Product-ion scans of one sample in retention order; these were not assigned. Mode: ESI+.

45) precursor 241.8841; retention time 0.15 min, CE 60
mz=55.9354 | rel=39; mz=72.9380 | rel=100; mz=90.9483 | rel=35; mz=151.0535 | rel=8; mz=190.8723 | rel=9;
mz=219.8817 | rel=8

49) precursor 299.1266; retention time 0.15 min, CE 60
mz=51.9409 | rel=10; mz=55.9353 | rel=29; mz=57.0708 | rel=30; mz=57.9357 | rel=15; mz=59.9311 | rel=10;
mz=72.9376 | rel=10; mz=114.9617 | rel=100; mz=130.1393 | rel=8; mz=130.9386 | rel=68; mz=173.0975 | rel=8;
mz=187.0021 | rel=25; mz=187.1633 | rel=8; mz=212.2165 | rel=8

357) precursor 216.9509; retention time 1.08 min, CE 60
mz=68.9829 | rel=3; mz=84.9605 | rel=4; mz=86.9935 | rel=7; mz=105.0038 | rel=6; mz=116.9886 | rel=18;
mz=134.9991 | rel=100; mz=136.0001 | rel=7; mz=144.9834 | rel=7; mz=153.0096 | rel=42; mz=154.0108 | rel=3;
mz=162.9940 | rel=90; mz=163.9947 | rel=8; mz=172.9784 | rel=3; mz=181.0046 | rel=2; mz=190.9889 | rel=45;
mz=191.9907 | rel=3; mz=200.9733 | rel=7

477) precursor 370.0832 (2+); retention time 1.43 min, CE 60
mz=53.0395 | rel=9; mz=55.0189 | rel=10; mz=56.9431 | rel=5; mz=57.0343 | rel=15; mz=61.0292 | rel=18;
mz=69.0344 | rel=47; mz=72.9380 | rel=18; mz=81.0342 | rel=21; mz=85.0291 | rel=100; mz=90.9485 | rel=14;
mz=92.3052 | rel=9; mz=97.0290 | rel=43; mz=109.0287 | rel=12; mz=127.0394 | rel=19; mz=132.9586 | rel=77;
mz=144.9583 | rel=27; mz=145.0494 | rel=10; mz=150.9691 | rel=19; mz=156.9583 | rel=5; mz=158.9740 | rel=17;
mz=162.9691 | rel=11; mz=174.9691 | rel=39; mz=186.9694 | rel=22; mz=198.9686 | rel=31; mz=216.9794 | rel=12;
mz=234.9903 | rel=17; mz=277.0003 | rel=44; mz=337.0215 | rel=21

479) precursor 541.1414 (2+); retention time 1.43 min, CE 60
mz=81.0343 | rel=16; mz=85.0291 | rel=100; mz=90.9481 | rel=15; mz=91.0395 | rel=6; mz=92.3025 | rel=5;
mz=97.0290 | rel=36; mz=109.0292 | rel=12; mz=127.0393 | rel=21; mz=132.9585 | rel=72; mz=140.9632 | rel=5;
mz=144.9585 | rel=23; mz=145.0496 | rel=24; mz=150.9691 | rel=24; mz=158.9740 | rel=20; mz=162.9691 | rel=13;
mz=168.9585 | rel=7; mz=170.9737 | rel=6; mz=174.9691 | rel=51; mz=186.9690 | rel=34; mz=198.9692 | rel=44;
mz=210.9685 | rel=5; mz=216.9792 | rel=14; mz=234.9901 | rel=21; mz=277.0010 | rel=43; mz=295.0123 | rel=11;
mz=337.0220 | rel=37; mz=379.0328 | rel=6; mz=397.0411 | rel=12

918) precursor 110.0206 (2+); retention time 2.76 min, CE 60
mz=55.9353 | rel=3; mz=72.9379 | rel=18; mz=75.4968 | rel=2; mz=77.9992 | rel=3; mz=87.0048 | rel=100;
mz=87.5059 | rel=6; mz=88.0049 | rel=3; mz=90.9484 | rel=11; mz=96.0099 | rel=25; mz=97.0100 | rel=4;
mz=98.5125 | rel=4; mz=113.9641 | rel=74; mz=131.9744 | rel=31

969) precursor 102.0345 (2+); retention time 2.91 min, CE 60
mz=56.0505 | rel=4; mz=56.9657 | rel=100; mz=58.0660 | rel=19; mz=58.5053 | rel=5; mz=60.0454 | rel=5;
mz=61.0405 | rel=12; mz=67.5107 | rel=23; mz=74.0608 | rel=4; mz=74.0973 | rel=3; mz=76.5159 | rel=24;
mz=79.0187 | rel=20; mz=85.0292 | rel=2; mz=85.5212 | rel=3; mz=88.0238 | rel=23; mz=97.0291 | rel=2;
mz=99.5316 | rel=2

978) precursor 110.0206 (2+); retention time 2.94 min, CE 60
mz=55.9353 | rel=3; mz=72.9379 | rel=20; mz=77.9994 | rel=4; mz=86.5062 | rel=2; mz=87.0047 | rel=100;
mz=87.5062 | rel=6; mz=88.0051 | rel=2; mz=90.9483 | rel=9; mz=96.0099 | rel=25; mz=97.0102 | rel=2;
mz=98.5127 | rel=7; mz=113.9641 | rel=73; mz=131.9745 | rel=30

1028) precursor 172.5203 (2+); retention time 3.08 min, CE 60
mz=55.0551 | rel=7; mz=55.9353 | rel=42; mz=65.0394 | rel=20; mz=68.9432 | rel=37; mz=70.0659 | rel=15;
mz=71.9302 | rel=100; mz=72.9380 | rel=99; mz=89.9405 | rel=58; mz=90.9039 | rel=34; mz=90.9484 | rel=24;
mz=92.0502 | rel=67; mz=105.0577 | rel=7; mz=107.9510 | rel=52; mz=109.9695 | rel=37; mz=110.0603 | rel=7;
mz=113.9642 | rel=63; mz=116.0500 | rel=17; mz=125.9613 | rel=56; mz=128.9511 | rel=9; mz=130.9666 | rel=46;
mz=131.9745 | rel=32; mz=133.0522 | rel=17; mz=146.9613 | rel=8; mz=148.0394 | rel=92; mz=148.9772 | rel=95;
mz=149.9408 | rel=12; mz=161.0471 | rel=20; mz=162.0555 | rel=26

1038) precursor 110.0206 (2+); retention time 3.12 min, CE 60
mz=55.9353 | rel=4; mz=72.9380 | rel=20; mz=75.4969 | rel=2; mz=77.9993 | rel=4; mz=87.0048 | rel=100;
mz=87.5062 | rel=5; mz=90.9484 | rel=10; mz=96.0100 | rel=24; mz=97.0100 | rel=3; mz=98.5127 | rel=6;
mz=113.9641 | rel=81; mz=114.9656 | rel=2; mz=131.9745 | rel=32

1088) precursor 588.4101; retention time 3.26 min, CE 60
mz=65.3755 | rel=1; mz=65.3793 | rel=5; mz=70.0660 | rel=1; mz=181.8172 | rel=1; mz=588.4098 | rel=100

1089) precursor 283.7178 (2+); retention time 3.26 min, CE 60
mz=55.0552 | rel=5; mz=61.0116 | rel=3; mz=67.0551 | rel=3; mz=69.0708 | rel=17; mz=79.0550 | rel=13;
mz=84.0815 | rel=5; mz=96.0814 | rel=21; mz=113.1078 | rel=7; mz=114.0918 | rel=100; mz=115.0952 | rel=5;
mz=209.1648 | rel=5; mz=322.2487 | rel=4; mz=453.3429 | rel=3

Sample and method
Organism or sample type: Rattus norvegicus
Instrument: Thermo Q Exactive Orbitrap
Preparation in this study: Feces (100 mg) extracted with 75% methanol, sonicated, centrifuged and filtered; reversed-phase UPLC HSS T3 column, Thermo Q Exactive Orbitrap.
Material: feces
Treatment: normal saline (control)
Health: healthy control
Run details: chromatography: Reversed phase; ACQUITY UPLC HSS T3 (100 x 2.1mm, 1.8um); sample source: normal saline
Data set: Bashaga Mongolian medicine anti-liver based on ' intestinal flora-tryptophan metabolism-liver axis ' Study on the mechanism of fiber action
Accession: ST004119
